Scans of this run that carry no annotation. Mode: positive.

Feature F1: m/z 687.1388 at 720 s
380.246  2
389.255  2
409.272  2
438.291  2
438.794  1
447.294  2
467.309  2
467.809  1
496.332  2
505.337  1
525.352  2
679.464  2
685.436  2
687.138  100

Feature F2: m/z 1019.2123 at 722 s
87.044  2
99.080  3
115.076  2
157.105  2
447.301  2
563.383  2
621.419  3
679.469  3
737.509  4
795.552  3
853.582  3
1017.687  4
1019.214  100

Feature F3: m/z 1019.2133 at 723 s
157.106  2
157.125  2
175.131  2
563.366  2
621.423  2
622.421  2
679.466  5
680.464  2
737.508  2
795.547  3
853.588  2
911.613  2
1017.687  3
1019.212  100

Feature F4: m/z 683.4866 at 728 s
215.146  12
380.247  21
389.257  10
409.264  10
438.290  25
438.794  10
447.296  12
467.313  13
496.333  12
505.333  13
615.498  100
616.500  38
617.501  10
679.455  12

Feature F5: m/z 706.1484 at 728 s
293.209  4
321.241  3
447.309  7
588.463  3
641.516  39
642.513  18
686.799  5
690.472  5
690.813  4
703.453  3
703.553  57
704.495  4
704.556  32
706.148  100

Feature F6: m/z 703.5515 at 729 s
293.211  10
321.244  7
351.226  6
380.248  6
411.348  6
447.302  16
467.311  7
496.341  7
505.334  6
587.472  7
641.514  12
690.135  6
701.535  14
703.552  100

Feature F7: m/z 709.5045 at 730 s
641.513  51
642.519  20
643.519  5
686.807  3
705.805  11
706.149  79
706.484  100
706.572  9
706.817  50
707.152  30
707.487  13
707.817  4

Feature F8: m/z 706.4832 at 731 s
294.213  3
321.243  7
365.105  3
411.363  3
438.794  3
447.306  8
467.309  3
525.357  3
641.516  15
642.516  7
679.472  3
703.551  57
704.554  30
706.486  100

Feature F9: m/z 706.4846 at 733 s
321.241  4
322.244  2
409.268  5
409.766  2
438.290  3
447.303  4
467.310  5
496.328  3
505.338  3
641.511  6
679.459  2
703.552  36
704.552  17
706.483  100

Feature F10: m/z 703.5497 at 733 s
321.241  10
351.228  8
383.318  11
389.253  9
409.268  11
438.290  9
447.305  13
467.312  9
505.334  9
525.353  10
563.376  8
679.464  9
701.537  26
703.550  100

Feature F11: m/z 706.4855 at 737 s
321.240  2
389.253  2
409.266  2
438.289  2
447.301  3
467.313  2
467.814  2
496.331  2
525.354  2
554.372  2
679.461  2
703.551  13
704.555  9
706.485  100

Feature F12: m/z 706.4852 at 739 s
117.092  2
380.253  2
389.250  3
409.269  3
409.770  2
438.290  3
447.302  2
467.313  2
525.352  2
563.376  2
679.465  2
703.553  8
704.556  4
706.485  100

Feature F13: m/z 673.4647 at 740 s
383.320  12
384.318  4
405.302  5
406.308  4
439.380  11
440.385  5
605.478  100
606.421  4
606.484  42
607.448  4
607.487  15

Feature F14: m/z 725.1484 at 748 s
409.274  15
409.338  9
658.521  14
685.432  9
706.151  52
706.481  29
706.816  17
722.489  11
725.147  100

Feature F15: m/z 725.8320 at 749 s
409.254  4
411.347  4
525.354  4
657.510  5
658.504  5
685.445  4
706.157  7
706.479  5
706.813  9
707.162  5
725.831  100

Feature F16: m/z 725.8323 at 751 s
117.088  6
380.250  5
438.285  3
447.305  4
467.309  7
496.329  4
563.380  5
657.496  4
709.473  3
725.831  100

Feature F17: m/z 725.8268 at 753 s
186.125  2
389.262  2
409.271  3
438.286  6
467.309  4
467.823  2
496.332  3
496.835  3
525.353  2
621.417  3
657.511  6
658.517  4
679.455  3
725.832  100

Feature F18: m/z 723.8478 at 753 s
215.144  27
409.267  34
409.768  25
438.791  24
447.299  25
496.325  28
505.339  26
525.355  49
563.378  45
583.400  28
657.504  100
658.510  50
679.461  26
720.580  29

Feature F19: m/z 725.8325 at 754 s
186.124  2
342.218  2
389.246  2
409.270  3
438.288  4
447.298  3
467.311  4
496.323  3
496.837  2
621.422  2
657.507  11
658.506  3
679.471  2
725.832  100

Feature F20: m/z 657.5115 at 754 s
353.272  5
355.284  6
375.252  5
383.319  4
407.319  5
547.466  8
569.458  5
591.498  35
592.504  13
657.511  100

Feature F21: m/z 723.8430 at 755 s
175.133  18
380.256  16
409.268  52
409.771  19
438.292  24
438.791  16
447.287  16
467.312  26
496.336  18
525.361  22
563.379  18
657.511  100
658.512  56
679.457  17

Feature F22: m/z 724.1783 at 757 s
233.183  34
380.255  75
409.268  60
438.289  45
447.298  42
467.310  85
467.805  31
496.331  57
496.832  32
505.328  36
525.350  40
621.422  46
657.505  100
658.513  51

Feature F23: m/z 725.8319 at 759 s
380.245  2
389.253  2
409.268  3
438.289  2
438.794  2
447.290  2
467.311  2
467.811  2
496.329  2
496.834  2
505.336  2
525.349  2
657.505  2
725.832  100

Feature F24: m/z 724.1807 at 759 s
175.134  44
380.247  100
389.250  49
438.293  64
447.293  43
467.310  72
467.813  45
496.334  87
505.335  46
525.351  74
525.855  44
621.418  38
657.502  56
679.460  47

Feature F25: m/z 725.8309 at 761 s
186.126  1
380.749  1
389.253  2
409.271  3
409.772  2
438.286  3
447.293  3
467.311  3
467.815  1
496.332  3
505.336  1
554.373  2
621.424  2
725.832  100

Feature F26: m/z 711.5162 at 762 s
643.529  100
644.533  49
645.532  9
709.536  19

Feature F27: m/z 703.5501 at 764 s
155.069  12
341.308  5
381.301  6
421.289  11
449.322  6
467.415  5
475.340  7
523.471  9
549.494  9
571.471  10
572.470  6
701.537  13
703.550  100

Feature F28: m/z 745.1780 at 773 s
184.074  4
380.248  4
467.309  4
525.353  5
677.461  4
677.532  31
678.536  10
679.534  7
725.498  10
725.835  6
726.496  4
745.179  100

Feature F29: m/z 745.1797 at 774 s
438.284  7
438.790  5
467.309  6
525.355  4
677.535  24
678.512  6
678.549  6
725.495  5
725.844  4
745.178  100

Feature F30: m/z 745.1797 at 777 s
184.075  2
380.245  2
389.256  3
409.267  2
409.769  3
438.290  3
438.796  3
467.308  5
496.330  3
525.351  3
525.854  3
679.459  2
737.505  2
745.178  100

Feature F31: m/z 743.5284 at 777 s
380.246  45
381.249  43
409.264  70
409.765  58
447.293  59
467.306  100
496.329  55
525.351  76
563.395  46
583.394  46
583.893  45
621.414  52
679.466  68
741.552  35

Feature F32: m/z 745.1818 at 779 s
175.134  2
380.249  2
409.267  4
438.293  3
438.789  2
447.292  3
467.305  4
467.810  2
496.328  3
496.829  2
525.854  2
554.371  2
737.498  3
745.178  100

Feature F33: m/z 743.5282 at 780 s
380.239  32
380.742  61
389.250  42
409.269  43
409.762  36
438.293  68
447.293  54
467.308  100
496.329  50
505.331  50
621.415  34
737.503  63
739.997  35
740.487  46

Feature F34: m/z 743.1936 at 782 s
117.093  51
380.247  51
409.269  67
438.288  75
438.793  75
447.290  79
467.309  100
467.816  46
525.354  77
599.502  79
679.456  49
737.501  65
738.508  49
740.242  50

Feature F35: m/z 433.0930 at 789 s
90.976  7
158.962  9
185.043  9
203.053  30
226.952  8
267.042  5
365.106  100
366.110  10

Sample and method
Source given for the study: food metagenome
Mass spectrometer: maXis
Run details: food category: food_source_plant; method: C18 reverse phase UHPLC, ESI positive, Bruker maXis impact HD; extract: ethanol-water (19:1); material: Hummus; setting: solid material, frozen
Data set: GFOP - Food - Beverage - Data set 1
Repository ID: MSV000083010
